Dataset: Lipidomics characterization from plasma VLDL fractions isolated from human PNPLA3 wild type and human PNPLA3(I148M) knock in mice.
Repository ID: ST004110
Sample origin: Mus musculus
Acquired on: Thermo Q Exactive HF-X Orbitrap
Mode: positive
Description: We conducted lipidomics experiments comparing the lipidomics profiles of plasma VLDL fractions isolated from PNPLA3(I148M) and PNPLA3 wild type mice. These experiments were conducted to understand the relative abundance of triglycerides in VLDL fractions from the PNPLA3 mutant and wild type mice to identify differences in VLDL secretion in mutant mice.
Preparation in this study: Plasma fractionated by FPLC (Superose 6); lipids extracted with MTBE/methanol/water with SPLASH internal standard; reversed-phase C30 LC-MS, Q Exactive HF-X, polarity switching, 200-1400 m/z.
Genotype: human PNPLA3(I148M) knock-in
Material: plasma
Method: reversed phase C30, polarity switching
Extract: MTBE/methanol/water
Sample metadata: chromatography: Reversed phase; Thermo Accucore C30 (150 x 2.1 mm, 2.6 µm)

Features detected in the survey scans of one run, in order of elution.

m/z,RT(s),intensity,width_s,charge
257.1722,712,1.6e5,175,-
455.3776,714,1.3e5,162,-
226.9516,715,2.1e5,266,-
302.2337,715,1.3e5,207,-
248.1353,715,1.3e5,343,-
263.1867,715,1.3e5,11,-
393.3392,716,4.4e5,11,-
847.6046,718,3.6e5,8,1
219.1450,718,2.0e5,277,-
257.1359,718,1.8e5,153,-
744.7023,719,3.0e5,20,-
411.3512,719,2.7e5,172,-
776.5739,719,1.4e5,100,-
570.5477,720,3.2e5,6,-
297.1221,720,1.8e5,177,-
685.6936,720,1.8e5,12,-
747.5662,720,1.6e5,28,-
685.5692,720,1.4e5,7,-
338.2175,720,1.4e5,15,-
280.0967,720,1.3e5,23,-
830.5759,720,1.3e5,5,-
563.5338,720,1.3e5,65,-
717.6140,720,1.3e5,242,-
240.1453,721,1.7e5,315,-
457.2774,721,1.6e5,165,-
232.1546,721,1.5e5,296,-
248.1241,721,1.5e5,190,-
255.1450,721,1.3e5,274,-
227.1503,722,4.1e5,380,-
235.1301,722,1.9e5,320,-
293.2699,722,1.5e5,139,-
323.1456,722,1.4e5,157,-
508.5822,722,3.9e5,6,1
758.6778,722,2.4e5,19,-
244.1657,722,1.8e5,30,-
255.2179,722,1.5e5,152,-
226.1299,722,1.4e5,321,-
256.0867,722,1.3e5,14,-
283.2244,723,1.9e5,336,-
724.7071,723,1.6e5,10,-
308.2432,723,1.5e5,156,-
265.0035,723,1.4e5,234,-
287.1467,723,1.3e5,172,-
283.2128,723,1.3e5,34,-
309.1304,723,1.3e5,9,-
266.1966,723,1.3e5,248,-
283.1876,724,1.3e5,172,-
770.5703,725,6.7e5,23,-
344.1762,725,1.7e5,292,-
309.2031,725,1.4e5,9,-
240.1530,725,1.4e5,54,-
535.5024,725,1.3e5,26,-
709.6915,726,6.2e5,16,-
855.7411,726,3.0e5,10,-
725.7265,726,2.7e5,11,-
259.1401,726,2.1e5,204,-
268.1762,726,2.1e5,163,-
861.7676,726,1.8e5,7,-
415.3033,726,1.7e5,95,-
224.1500,726,1.7e5,19,-
337.2345,726,1.5e5,46,-
746.6987,727,5.0e5,11,1
749.7242,727,3.4e5,13,-
791.6899,727,2.1e5,8,-
311.1825,727,2.0e5,19,-
295.1878,727,1.9e5,277,-
292.0144,727,1.3e5,6,-
335.2189,727,1.3e5,12,-
753.7200,728,6.3e5,14,1
806.4988,728,6.3e5,11,-
755.6784,728,5.3e5,18,1
798.7208,728,4.4e5,24,-
726.5601,728,3.6e5,11,-
817.5599,728,3.0e5,7,-
647.6461,728,2.7e5,13,-
202.1389,728,2.6e5,20,-
224.1758,728,2.2e5,4,-
231.0937,728,1.9e5,265,-
294.1550,728,1.8e5,111,-
301.4880,728,1.7e5,8,-
384.3257,728,1.7e5,16,-
291.2537,728,1.4e5,110,-
297.1671,728,1.3e5,169,-
203.1504,728,1.3e5,179,-
771.6954,729,4.0e5,11,-
668.6657,729,1.8e5,9,-
329.1934,729,2.1e5,67,-
740.5777,729,1.7e5,9,-
307.2490,729,1.4e5,68,-
890.5231,730,2.6e5,7,-
787.7085,730,2.3e5,17,-
896.5409,730,2.1e5,7,-
708.5730,730,1.9e5,6,-
415.2114,730,1.6e5,242,-
761.6877,731,3.8e5,16,-
226.1913,731,3.6e5,39,-
277.2385,731,3.2e5,165,-
710.6953,731,3.1e5,21,-
839.7924,731,3.0e5,15,-
374.3029,731,2.6e5,40,-
